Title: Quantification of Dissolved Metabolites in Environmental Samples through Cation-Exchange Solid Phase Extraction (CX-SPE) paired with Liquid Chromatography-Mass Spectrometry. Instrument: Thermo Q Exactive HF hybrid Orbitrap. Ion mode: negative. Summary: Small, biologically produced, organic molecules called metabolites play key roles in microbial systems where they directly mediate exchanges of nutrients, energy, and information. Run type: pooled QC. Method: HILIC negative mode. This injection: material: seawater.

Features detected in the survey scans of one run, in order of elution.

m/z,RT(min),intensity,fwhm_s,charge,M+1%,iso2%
424.963,14.20,1.1e5,9,-,-,-
452.929,14.20,7.3e4,9,-,-,-
168.981,14.20,6.2e4,11,-,-,-
468.927,14.20,6.0e4,6,-,-,-
241.085,14.20,5.6e4,37,-,-,-
63.961,14.20,5.0e4,34,-,-,-
218.068,14.20,4.7e4,5,-,-,-
328.933,14.22,1.5e5,14,-,-,-
61.027,14.22,7.2e4,27,-,-,-
229.084,14.22,4.0e4,27,-,-,-
320.936,14.22,4.0e4,11,-,-,-
61.116,14.24,1.8e5,20,-,-,-
149.008,14.24,1.7e5,33,-,-,-
158.975,14.24,1.0e5,10,-,-,-
212.236,14.24,5.6e4,21,-,-,-
227.013,14.24,5.1e4,8,-,-,-
446.945,14.24,4.9e4,8,-,-,-
224.094,14.24,4.8e4,21,-,-,-
240.089,14.24,3.9e4,18,-,-,-
171.983,14.25,2.3e5,12,-,-,-
374.952,14.25,1.5e5,11,1,19,-
95.013,14.25,1.4e5,12,-,-,-
109.941,14.25,6.3e4,68,-,-,-
139.937,14.25,4.4e4,43,-,-,-
262.961,14.27,2.4e5,14,-,-,-
137.940,14.27,2.3e5,57,-,-,-
156.996,14.27,1.2e5,24,-,-,-
368.925,14.27,9.3e4,14,-,-,-
114.935,14.27,8.1e4,9,-,-,-
434.897,14.27,5.8e4,13,-,-,-
220.976,14.29,8.2e4,8,-,-,-
93.017,14.30,3.9e4,36,-,-,-
214.080,14.32,2.8e5,220,-,-,-
101.060,14.32,1.0e5,262,-,-,-
283.638,14.32,8.6e4,972,-,-,-
159.011,14.32,5.7e4,9,-,-,-
94.040,14.32,4.7e4,53,-,-,-
115.014,14.32,4.6e4,6,-,-,-
61.037,14.32,4.3e4,16,-,-,-
61.017,14.33,2.2e5,16,-,-,-
61.116,14.33,1.6e5,21,-,-,-
154.061,14.33,4.0e4,39,-,-,-
182.009,14.37,5.9e4,12,-,-,-
117.020,14.37,4.3e4,14,-,-,-
149.054,14.37,4.1e4,24,-,-,-
93.020,14.40,5.0e4,16,-,-,-
66.009,14.42,2.7e5,14,-,-,-
204.496,14.42,1.9e5,15,-,-,-
123.901,14.42,1.5e5,425,-,-,-
114.935,14.42,9.3e4,12,-,-,-
84.019,14.42,8.7e4,37,-,-,-
250.948,14.42,8.3e4,42,-,-,-
61.027,14.42,7.8e4,20,-,-,-
146.965,14.42,7.1e4,12,-,-,-
151.062,14.42,5.6e4,40,-,-,-
115.014,14.43,4.5e4,18,-,-,-
288.909,14.43,3.9e4,16,-,-,-
157.011,14.45,6.0e4,34,-,-,-
216.981,14.48,1.5e5,16,-,-,-
141.030,14.48,4.3e4,21,-,-,-
107.986,14.50,1.3e5,18,-,-,-
370.863,14.50,5.4e4,18,-,-,-
76.003,14.51,6.6e4,13,-,-,-
223.073,14.51,4.1e4,17,-,-,-
216.934,14.51,4.0e4,19,-,-,-
330.871,14.53,5.9e4,24,-,-,-
186.987,14.53,5.3e4,21,-,-,-
122.071,14.55,5.2e4,54,-,-,-
121.040,14.56,1.9e5,49,-,-,-
97.040,14.56,1.7e5,97,-,-,-
146.054,14.56,9.2e4,19,-,-,-
94.004,14.56,8.3e4,8,-,-,-
127.050,14.56,7.8e4,33,-,-,-
126.030,14.56,6.3e4,9,-,-,-
158.072,14.56,6.1e4,16,-,-,-
164.065,14.56,4.9e4,35,-,-,-
158.055,14.56,4.7e4,12,-,-,-
148.062,14.56,4.5e4,19,-,-,-
93.045,14.56,4.5e4,34,-,-,-
251.105,14.56,4.3e4,14,-,-,-
132.019,14.56,4.2e4,29,-,-,-
224.906,14.58,1.9e5,18,-,-,-
181.328,14.58,8.2e4,17,-,-,-
366.927,14.58,4.4e4,6,-,-,-
84.044,14.58,3.9e4,74,-,-,-
264.899,14.59,1.2e5,17,-,-,-
212.017,14.61,7.6e4,48,-,-,-
206.163,14.61,4.3e4,30,-,-,-
288.950,14.63,3.2e5,10,-,-,-
210.972,14.63,2.1e5,13,-,-,-
287.954,14.63,6.7e4,9,-,-,-
227.011,14.63,5.0e4,13,-,-,-
114.935,14.64,1.0e5,27,-,-,-
198.954,14.64,6.1e4,8,-,-,-
110.969,14.64,6.1e4,10,-,-,-
200.965,14.64,5.5e4,7,-,-,-
252.901,14.64,4.2e4,5,-,-,-
262.953,14.66,1.2e5,11,-,-,-
226.002,14.66,5.9e4,10,-,-,-
209.975,14.66,5.7e4,11,-,-,-
212.132,14.68,7.8e4,48,-,-,-
112.014,14.68,4.3e4,13,-,-,-
212.131,14.69,6.4e4,7,-,-,-
300.866,14.69,6.1e4,14,-,-,-
135.019,14.69,4.3e4,60,-,-,-
158.934,14.71,3.2e5,53,-,-,-
270.939,14.71,1.5e5,13,-,-,-
260.874,14.71,1.3e5,17,-,-,-
243.088,14.71,7.2e4,13,-,-,-
179.057,14.71,6.2e4,16,-,-,-
217.072,14.71,5.8e4,12,-,-,-
185.046,14.71,5.3e4,7,-,-,-
269.943,14.71,4.1e4,7,-,-,-
61.016,14.72,2.9e5,14,-,-,-
238.891,14.72,1.8e5,26,-,-,-
358.841,14.72,1.3e5,6,-,-,-
210.991,14.72,9.8e4,12,-,-,-
211.912,14.72,7.9e4,13,-,-,-
176.046,14.72,6.6e4,30,-,-,-
380.823,14.72,5.8e4,10,-,-,-
258.921,14.72,4.3e4,11,-,-,-
230.013,14.72,4.3e4,8,-,-,-
215.068,14.72,3.9e4,15,-,-,-
270.926,14.74,2.1e5,6,-,-,-
81.952,14.74,9.4e4,11,-,-,-
191.019,14.74,8.4e4,9,-,-,-
118.997,14.74,6.8e4,14,-,-,-
478.791,14.74,6.6e4,8,-,-,-
95.983,14.74,5.6e4,6,-,-,-
253.914,14.74,5.4e4,4,-,-,-
180.981,14.74,5.1e4,8,-,-,-
90.009,14.76,2.9e5,11,-,-,-
119.024,14.76,1.6e5,17,-,-,-
108.039,14.76,1.2e5,21,-,-,-
205.073,14.76,6.3e4,9,-,-,-
158.035,14.76,6.2e4,7,-,-,-
143.035,14.76,6.0e4,14,-,-,-
125.899,14.76,4.7e4,10,-,-,-
122.054,14.76,4.1e4,7,-,-,-
139.969,14.77,8.8e4,8,-,-,-
227.013,14.77,8.4e4,14,-,-,-
344.041,14.77,5.3e4,7,-,-,-
61.116,14.79,2.3e5,13,-,-,-
137.940,14.79,1.9e5,43,-,-,-
144.056,14.79,1.8e5,48,-,-,-
409.001,14.79,1.6e5,11,-,-,-
134.915,14.79,1.5e5,12,-,-,-
236.938,14.79,1.5e5,4,-,-,-
61.998,14.79,1.1e5,16,-,-,-
528.951,14.79,9.5e4,14,-,-,-
237.089,14.79,6.0e4,10,-,-,-
155.035,14.79,5.8e4,12,-,-,-
195.926,14.80,3.3e5,8,-,-,-
308.048,14.80,1.9e5,13,-,-,-
120.937,14.80,1.5e5,13,-,-,-
96.712,14.80,1.2e5,8,-,-,-
212.019,14.80,7.0e4,29,-,-,-
131.043,14.80,4.1e4,8,-,-,-
156.938,14.82,1.9e5,10,-,-,-
176.916,14.82,1.9e5,8,-,-,-
254.895,14.82,1.4e5,6,-,-,-
97.207,14.82,1.3e5,8,-,-,-
180.942,14.82,8.9e4,11,-,-,-
112.984,14.82,6.8e4,79,-,-,-
196.976,14.82,4.4e4,11,-,-,-
136.939,14.83,1.8e5,11,-,-,-
95.951,14.83,1.8e5,13,-,-,-
184.991,14.83,1.6e5,8,-,-,-
236.884,14.83,1.2e5,6,-,-,-
114.994,14.83,1.1e5,12,-,-,-
61.036,14.83,8.9e4,12,-,-,-
684.971,14.83,8.8e4,9,-,-,-
232.883,14.83,6.5e4,12,-,-,-
227.016,14.83,5.8e4,14,-,-,-
218.905,14.85,1.4e5,15,-,-,-
314.877,14.85,1.2e5,11,-,-,-
648.900,14.85,7.4e4,12,-,-,-
63.999,14.85,7.2e4,49,-,-,-
283.629,14.85,6.3e4,751,-,-,-
156.926,14.85,5.0e4,9,-,-,-
176.933,14.87,1.2e5,13,-,-,-
175.936,14.87,1.1e5,5,-,-,-
185.999,14.87,5.7e4,6,-,-,-
122.035,14.88,3.3e5,12,-,-,-
336.859,14.88,2.3e5,17,-,-,-
230.997,14.88,2.2e5,9,-,-,-
253.914,14.88,1.4e5,4,-,-,-
96.941,14.88,1.3e5,11,-,-,-
456.809,14.88,1.0e5,8,-,-,-
61.027,14.88,9.0e4,23,-,-,-
218.944,14.88,8.4e4,12,-,-,-
138.984,14.88,8.4e4,11,-,-,-
492.880,14.88,7.2e4,15,-,-,-
212.016,14.88,5.7e4,11,-,-,-
612.829,14.88,5.4e4,6,-,-,-
254.912,14.90,1.5e5,4,-,-,-
191.019,14.90,1.1e5,8,-,-,-
288.950,14.90,8.6e4,5,-,-,-
210.972,14.90,7.3e4,5,-,-,-
270.939,14.90,5.6e4,4,-,-,-
158.016,14.90,4.1e4,59,-,-,-
272.922,14.90,4.0e4,4,-,-,-
203.056,14.91,1.0e5,11,-,-,-
348.903,14.91,7.8e4,5,-,-,-
61.017,14.93,3.0e5,7,-,-,-
215.997,14.93,1.0e5,13,-,-,-
139.006,14.93,8.0e4,57,-,-,-
170.996,14.93,7.5e4,14,-,-,-
380.823,14.93,6.5e4,9,-,-,-
212.237,14.93,5.3e4,5,-,-,-
260.874,14.95,1.6e5,14,-,-,-
190.965,14.95,8.0e4,10,-,-,-
339.905,14.95,5.0e4,23,-,-,-
402.805,14.95,4.6e4,6,-,-,-
61.002,14.97,1.6e5,6,-,-,-
300.866,14.97,8.0e4,12,-,-,-
114.935,15.00,1.0e5,8,-,-,-
272.884,15.02,4.2e4,8,-,-,-
155.946,15.05,5.8e4,59,-,-,-
174.954,15.07,9.5e4,52,-,-,-
125.899,15.07,5.4e4,4,-,-,-
93.019,15.07,4.5e4,11,-,-,-
370.864,15.07,4.1e4,46,-,-,-
235.953,15.08,6.7e4,19,-,-,-
286.912,15.08,6.5e4,13,-,-,-
406.831,15.08,3.9e4,8,-,-,-
122.035,15.10,3.0e5,10,-,-,-
224.906,15.10,1.9e5,54,-,-,-
232.924,15.10,1.3e5,59,-,-,-
264.899,15.10,1.1e5,56,-,-,-
330.871,15.10,9.1e4,12,-,-,-
210.932,15.10,7.1e4,39,-,-,-
136.942,15.10,5.0e4,48,-,-,-
242.176,15.10,4.9e4,112,-,-,-
93.045,15.10,4.0e4,31,-,-,-
141.000,15.17,1.5e5,60,-,-,-
208.934,15.17,1.4e5,40,-,-,-
210.078,15.17,1.2e5,10,-,-,-
132.867,15.17,6.4e4,50,-,-,-
134.864,15.20,5.1e4,18,-,-,-
177.041,15.22,4.8e4,26,-,-,-
141.030,15.22,4.0e4,27,-,-,-
122.035,15.25,3.1e5,4,1,9,-
61.027,15.25,6.5e4,15,-,-,-
147.030,15.25,5.3e4,17,-,-,-
114.935,15.27,8.2e4,13,-,-,-
243.992,15.27,7.4e4,16,-,-,-
125.899,15.27,5.5e4,21,-,-,-
242.105,15.27,4.8e4,22,-,-,-
188.093,15.27,4.1e4,26,-,-,-
141.000,15.28,1.3e5,7,-,-,-
173.957,15.28,1.2e5,73,-,-,-
157.011,15.28,5.7e4,27,-,-,-
93.019,15.28,4.7e4,16,-,-,-
218.068,15.28,3.9e4,69,-,-,-
157.011,15.33,6.4e4,15,-,-,-
227.015,15.35,4.6e4,22,-,-,-
114.935,15.38,8.4e4,8,-,-,-
212.133,15.38,7.2e4,29,-,-,-
160.062,15.40,7.4e4,7,-,-,-
166.965,15.40,6.3e4,10,-,-,-
116.034,15.40,4.6e4,33,-,-,-
348.870,15.40,4.2e4,33,-,-,-
134.071,15.41,1.3e5,26,-,-,-
141.000,15.41,1.2e5,5,-,-,-
176.057,15.41,5.0e4,24,-,-,-
164.065,15.41,4.6e4,19,-,-,-
207.088,15.41,4.3e4,35,-,-,-
257.116,15.41,4.2e4,28,-,-,-
206.046,15.43,7.1e4,30,-,-,-
239.140,15.43,4.7e4,20,-,-,-
61.027,15.48,5.7e4,29,-,-,-
61.001,15.53,2.2e5,10,-,-,-
132.039,15.53,4.6e4,6,-,-,-
156.943,15.53,4.6e4,64,-,-,-
148.062,15.53,4.3e4,15,-,-,-
217.073,15.53,4.0e4,54,-,-,-
227.018,15.53,4.0e4,17,-,-,-
251.105,15.53,3.9e4,24,-,-,-
189.040,15.54,8.4e4,13,-,-,-
235.121,15.56,4.3e4,49,-,-,-
85.028,15.58,2.2e5,13,-,-,-
111.008,15.58,1.2e5,10,-,-,-
114.935,15.59,8.4e4,7,-,-,-
99.055,15.59,7.7e4,130,-,-,-
211.912,15.59,6.9e4,12,-,-,-
195.992,15.63,1.1e5,9,-,-,-
157.011,15.63,4.2e4,9,-,-,-
314.887,15.64,4.8e4,31,-,-,-
117.020,15.66,4.5e4,11,-,-,-
61.036,15.66,4.3e4,27,-,-,-
187.097,15.66,3.9e4,79,-,-,-
212.017,15.67,5.4e4,14,-,-,-
310.878,15.67,4.1e4,39,-,-,-
175.024,15.72,1.3e5,12,-,-,-
156.894,15.72,8.9e4,27,-,-,-
84.990,15.74,3.9e4,41,-,-,-
162.893,15.76,1.4e5,24,-,-,-
159.893,15.76,8.8e4,24,-,-,-
61.116,15.77,1.5e5,21,-,-,-
240.871,15.77,1.3e5,23,-,-,-
234.872,15.77,7.8e4,24,-,-,-
158.892,15.77,6.9e4,12,-,-,-
212.131,15.77,6.8e4,6,-,-,-
242.873,15.77,5.0e4,25,-,-,-
164.895,15.79,6.5e4,26,-,-,-
239.871,15.79,5.2e4,23,-,-,-
236.870,15.79,5.0e4,22,-,-,-
227.015,15.79,4.9e4,21,-,-,-
115.050,15.79,4.8e4,15,-,-,-
238.870,15.81,9.4e4,23,-,-,-
61.017,15.82,2.3e5,9,-,-,-
160.892,15.82,9.9e4,23,-,-,-
237.871,15.82,9.8e4,23,-,-,-
161.893,15.82,5.7e4,26,-,-,-
212.235,15.82,4.2e4,15,-,-,-
61.017,15.86,1.3e5,14,-,-,-
117.020,15.89,4.0e4,5,-,-,-
61.027,15.91,6.7e4,23,-,-,-
74.993,15.92,2.1e5,73,-,-,-
94.040,15.92,4.6e4,15,-,-,-
159.011,15.94,4.1e4,31,-,-,-
136.942,15.95,6.3e4,22,-,-,-
61.001,15.97,2.9e5,4,-,-,-
273.883,16.00,4.3e4,22,-,-,-
61.017,16.02,1.6e5,8,-,-,-
195.906,16.04,2.1e5,28,-,-,-
101.023,16.04,9.4e4,16,-,-,-
136.942,16.04,6.0e4,4,-,-,-
272.884,16.05,1.8e5,29,-,-,-
191.019,16.07,8.9e4,30,-,-,-
219.088,16.07,4.9e4,28,-,-,-
117.928,16.09,2.6e5,11,1,9,-
136.891,16.09,8.9e4,29,-,-,-
192.911,16.10,6.9e4,30,-,-,-
110.939,16.10,4.9e4,30,-,-,-
134.894,16.12,2.9e5,29,-,-,-
117.018,16.12,1.7e5,16,-,-,-
136.942,16.12,6.6e4,21,-,-,-
118.926,16.14,8.0e4,26,-,-,-
242.105,16.14,4.2e4,15,-,-,-
94.004,16.15,9.3e4,23,-,-,-
176.057,16.15,5.1e4,28,-,-,-
96.056,16.17,1.4e5,44,-,-,-
206.163,16.17,4.7e4,75,-,-,-
121.040,16.19,2.1e5,53,-,-,-
114.933,16.19,1.2e5,28,-,-,-
91.021,16.19,1.1e5,292,-,-,-
99.925,16.19,1.0e5,36,-,-,-
196.903,16.19,6.1e4,18,-,-,-
161.009,16.20,5.8e4,11,-,-,-
212.133,16.20,5.8e4,38,-,-,-
61.027,16.28,6.2e4,13,-,-,-
212.018,16.30,6.3e4,33,-,-,-
157.011,16.32,6.1e4,12,-,-,-
94.040,16.33,4.5e4,7,-,-,-
121.059,16.33,4.1e4,30,-,-,-
61.017,16.35,1.6e5,13,-,-,-
135.067,16.35,8.9e4,7,-,-,-
160.062,16.35,8.4e4,26,-,-,-
237.089,16.35,6.8e4,54,-,-,-
117.020,16.35,6.2e4,5,-,-,-
218.068,16.35,5.1e4,5,-,-,-
207.088,16.35,4.8e4,12,-,-,-
168.041,16.35,4.3e4,50,-,-,-
189.041,16.35,4.1e4,23,-,-,-
185.046,16.35,4.0e4,39,-,-,-
137.071,16.35,4.0e4,13,-,-,-
61.017,16.38,3.1e5,15,-,-,-
211.912,16.38,8.0e4,14,-,-,-
212.235,16.38,5.6e4,16,-,-,-
116.958,16.45,6.9e4,138,-,-,-
61.998,16.45,6.3e4,8,-,-,-
212.132,16.46,7.0e4,45,-,-,-
61.027,16.48,6.7e4,13,-,-,-
218.068,16.51,4.2e4,6,-,-,-
116.933,16.51,4.1e4,31,-,-,-
61.001,16.56,3.0e5,14,-,-,-
61.017,16.56,1.6e5,18,-,-,-
61.017,16.56,1.5e5,13,-,-,-
136.942,16.56,5.3e4,13,-,-,-
124.051,16.63,3.2e5,133,-,-,-
61.115,16.63,1.3e5,23,-,-,-
172.070,16.63,5.1e4,21,-,-,-
207.088,16.63,4.9e4,11,-,-,-
310.878,16.63,4.4e4,15,-,-,-
133.040,16.64,1.6e5,28,-,-,-
146.035,16.64,1.4e5,24,-,-,-
225.089,16.64,1.4e5,6,-,-,-
135.030,16.64,9.9e4,6,-,-,-
147.030,16.64,7.4e4,6,-,-,-
143.035,16.64,5.5e4,12,-,-,-
170.046,16.64,5.1e4,7,-,-,-
227.020,16.64,5.0e4,53,-,-,-
97.003,16.64,4.4e4,19,-,-,-
240.089,16.64,4.2e4,16,-,-,-
246.100,16.64,4.1e4,25,-,-,-
155.045,16.64,4.0e4,24,-,-,-
95.951,16.64,4.0e4,11,-,-,-
252.100,16.64,4.0e4,13,-,-,-
